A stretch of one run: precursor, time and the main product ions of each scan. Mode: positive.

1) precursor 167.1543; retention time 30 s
strong (>30%): 84.960 167.154
medium (5-30%): 102.971 120.981 143.997
weak (<5%): 125.071 125.987 139.123

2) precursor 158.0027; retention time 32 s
strong (>30%): 97.008 106.992 125.003
medium (5-30%): 78.998
weak (<5%): 98.097 130.017 158.003

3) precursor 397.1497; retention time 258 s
strong (>30%): 173.096 213.092 227.107 231.101 245.117 269.117 273.113 287.129 301.108 315.123 333.136 351.148 361.130 362.124 362.171 365.132 379.141 380.132

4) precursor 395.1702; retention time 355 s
strong (>30%): 211.112 215.107 229.122 239.107 243.102 243.138 253.123 257.116 271.133 299.129 313.144 317.139 331.155 345.134 359.149 363.149 377.161 378.159

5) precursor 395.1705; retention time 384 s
strong (>30%): 173.096 187.112 215.107 229.122 243.138 257.117 271.133 285.112 289.144 299.129 317.139 345.134 359.149 360.151 363.147 377.161 378.158 395.174

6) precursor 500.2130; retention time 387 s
strong (>30%): 257.118 285.113 299.128 313.107 327.122 341.139 345.133 355.116 359.148 373.126 387.142 391.135 405.153 419.171 433.144 437.183 451.158 465.170

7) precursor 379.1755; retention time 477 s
strong (>30%): 157.101 199.112 213.091 213.127 227.107 241.123 255.138 259.133 269.117 273.149 283.133 287.128 301.144 319.154 329.139 347.149 361.164 379.174

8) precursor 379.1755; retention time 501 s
strong (>30%): 157.102 171.117 199.113 213.128 227.108 241.123 255.138 259.133 269.118 287.129 301.144 301.181 319.155 329.139 347.150 361.167 362.166 379.174

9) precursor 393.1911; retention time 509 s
strong (>30%): 171.117 199.112 213.127 227.107 241.123 255.103 255.138 269.120 269.152 283.133 297.149 301.144 315.160 333.170 343.154 361.165 375.179 393.195

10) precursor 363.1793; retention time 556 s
strong (>30%): 243.138 303.160 331.154 363.178
medium (5-30%): 159.117 171.116 183.117 197.133 201.127 211.112 225.128 253.123 257.118 257.152 271.133 285.148 313.144 345.171

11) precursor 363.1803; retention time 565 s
strong (>30%): 133.101 187.111 197.133 211.112 215.107 225.128 229.123 243.138 253.123 257.154 271.133 285.149 285.185 303.159 331.154 331.190 345.168 363.179

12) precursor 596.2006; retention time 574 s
strong (>30%): 596.196
medium (5-30%): 93.070 95.086 105.070 107.086 109.065 121.065 121.101 123.081 135.081 159.117 165.091 173.096 185.097 189.092 217.123 231.102 529.244

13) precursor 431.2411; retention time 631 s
strong (>30%): 431.244
medium (5-30%): 95.086 105.071 107.086 119.086 121.102 123.117 161.096 174.149 175.151 197.133 209.133 283.265 284.267 298.282 339.196 353.210 399.215

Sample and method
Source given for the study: environmental samples
Acquired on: Q Exactive
Extract: solid-phase extraction, PPL cartridge
Material: seawater dissolved organic matter
Setting: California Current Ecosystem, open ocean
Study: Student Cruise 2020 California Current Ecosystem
